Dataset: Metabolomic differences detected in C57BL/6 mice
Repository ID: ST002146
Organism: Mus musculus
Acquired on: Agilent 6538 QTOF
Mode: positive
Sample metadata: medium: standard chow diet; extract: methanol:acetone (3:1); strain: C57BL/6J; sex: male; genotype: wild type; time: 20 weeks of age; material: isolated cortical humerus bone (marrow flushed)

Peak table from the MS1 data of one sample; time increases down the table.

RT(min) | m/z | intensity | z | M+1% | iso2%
19.00 | 231.905 | 1.7e3 | - | - | -
19.00 | 160.176 | 1.2e3 | - | - | -
19.03 | 141.953 | 9.2e3 | - | - | -
19.03 | 120.964 | 6.7e3 | - | - | -
19.03 | 240.958 | 2.3e3 | - | - | -
19.03 | 133.008 | 1.6e3 | - | - | -
19.03 | 162.903 | 1.4e3 | - | - | -
19.03 | 148.906 | 1.3e3 | - | - | -
19.05 | 116.973 | 4.6e3 | - | - | -
19.05 | 175.915 | 2.2e3 | - | - | -
19.07 | 191.938 | 1.8e3 | - | - | -
19.07 | 270.912 | 1.6e3 | - | - | -
19.09 | 107.947 | 8.5e3 | - | - | -
19.09 | 133.924 | 2.9e3 | - | - | -
19.09 | 1221.975 | 2.2e3 | - | - | -
19.09 | 220.932 | 1.7e3 | - | - | -
19.09 | 152.055 | 1.5e3 | - | - | -
19.12 | 140.956 | 9.0e3 | - | - | -
19.12 | 246.857 | 2.9e3 | - | - | -
19.12 | 150.912 | 1.9e3 | - | - | -
19.19 | 149.905 | 1.9e3 | - | - | -
19.21 | 138.097 | 2.5e3 | - | - | -
19.21 | 143.995 | 1.8e3 | - | - | -
19.21 | 153.000 | 1.4e3 | - | - | -
19.21 | 139.959 | 1.3e3 | - | - | -
19.23 | 217.097 | 3.8e3 | - | - | -
19.25 | 209.978 | 1.3e3 | - | - | -
19.28 | 132.899 | 3.6e3 | - | - | -
19.28 | 121.968 | 1.3e3 | - | - | -
19.30 | 243.936 | 1.7e3 | - | - | -
19.32 | 99.998 | 1.8e3 | - | - | -
19.32 | 152.901 | 1.6e3 | - | - | -
19.32 | 137.106 | 1.4e3 | - | - | -
19.32 | 297.164 | 1.1e3 | - | - | -
19.34 | 108.957 | 3.8e3 | - | - | -
19.34 | 142.970 | 2.5e3 | - | - | -
19.34 | 267.113 | 1.3e3 | - | - | -
19.37 | 102.053 | 2.0e3 | - | - | -
19.37 | 204.884 | 1.5e3 | - | - | -
19.39 | 134.940 | 2.4e3 | - | - | -
19.39 | 205.905 | 1.5e3 | - | - | -
19.39 | 217.857 | 1.1e3 | - | - | -
19.41 | 231.900 | 1.2e3 | - | - | -
19.43 | 141.953 | 9.3e3 | - | - | -
19.43 | 138.994 | 3.0e3 | - | - | -
19.46 | 109.099 | 1.7e3 | - | - | -
19.48 | 158.972 | 3.8e3 | - | - | -
19.48 | 1543.932 | 1.2e3 | - | - | -
19.48 | 130.155 | 1.2e3 | - | - | -
19.50 | 111.943 | 2.3e3 | - | - | -
19.53 | 178.024 | 2.0e3 | - | - | -
19.55 | 126.961 | 1.7e3 | - | - | -
19.55 | 150.123 | 1.3e3 | - | - | -
19.57 | 168.951 | 2.9e3 | - | - | -
19.59 | 116.928 | 4.2e3 | - | - | -
19.62 | 220.932 | 1.8e3 | - | - | -
19.62 | 258.247 | 1.2e3 | - | - | -
19.64 | 172.856 | 1.8e3 | - | - | -
19.64 | 266.954 | 1.7e3 | - | - | -
19.64 | 250.174 | 1.2e3 | - | - | -
19.66 | 142.974 | 3.6e3 | - | - | -
19.66 | 285.271 | 2.3e3 | - | - | -
19.66 | 204.889 | 1.6e3 | - | - | -
19.68 | 190.927 | 1.2e3 | - | - | -
19.68 | 245.095 | 1.2e3 | - | - | -
19.71 | 116.973 | 3.5e3 | - | - | -
19.71 | 231.249 | 1.4e3 | - | - | -
19.73 | 134.988 | 1.8e3 | - | - | -
19.75 | 178.903 | 1.3e3 | - | - | -
19.78 | 301.134 | 2.0e3 | - | - | -
19.78 | 111.943 | 2.0e3 | - | - | -
19.80 | 145.925 | 2.0e3 | - | - | -
19.82 | 190.927 | 1.4e3 | - | - | -
19.82 | 128.069 | 1.2e3 | - | - | -
19.84 | 120.968 | 6.1e3 | - | - | -
19.84 | 108.957 | 4.2e3 | - | - | -
19.87 | 217.097 | 4.0e3 | - | - | -
19.87 | 244.915 | 2.6e3 | - | - | -
19.87 | 172.861 | 1.7e3 | - | - | -
19.89 | 114.955 | 4.1e3 | - | - | -
19.89 | 191.938 | 1.9e3 | - | - | -
19.89 | 1259.931 | 1.8e3 | - | - | -
19.89 | 369.345 | 1.3e3 | - | - | -
19.89 | 250.174 | 1.2e3 | - | - | -
19.91 | 136.996 | 6.5e3 | - | - | -
19.91 | 193.991 | 1.7e3 | - | - | -
19.91 | 105.008 | 1.5e3 | - | - | -
19.93 | 120.964 | 6.6e3 | - | - | -
19.93 | 164.992 | 3.1e3 | - | - | -
19.93 | 285.276 | 2.7e3 | - | - | -
19.96 | 285.271 | 2.1e3 | - | - | -
19.98 | 240.953 | 2.3e3 | - | - | -
19.98 | 149.042 | 2.0e3 | - | - | -
19.98 | 231.905 | 1.4e3 | - | - | -
19.98 | 277.210 | 1.3e3 | - | - | -
20.03 | 135.001 | 1.7e3 | - | - | -
20.05 | 244.915 | 3.0e3 | - | - | -
20.05 | 1243.957 | 2.2e3 | - | - | -
20.09 | 125.087 | 2.0e3 | - | - | -
20.09 | 193.159 | 1.2e3 | - | - | -
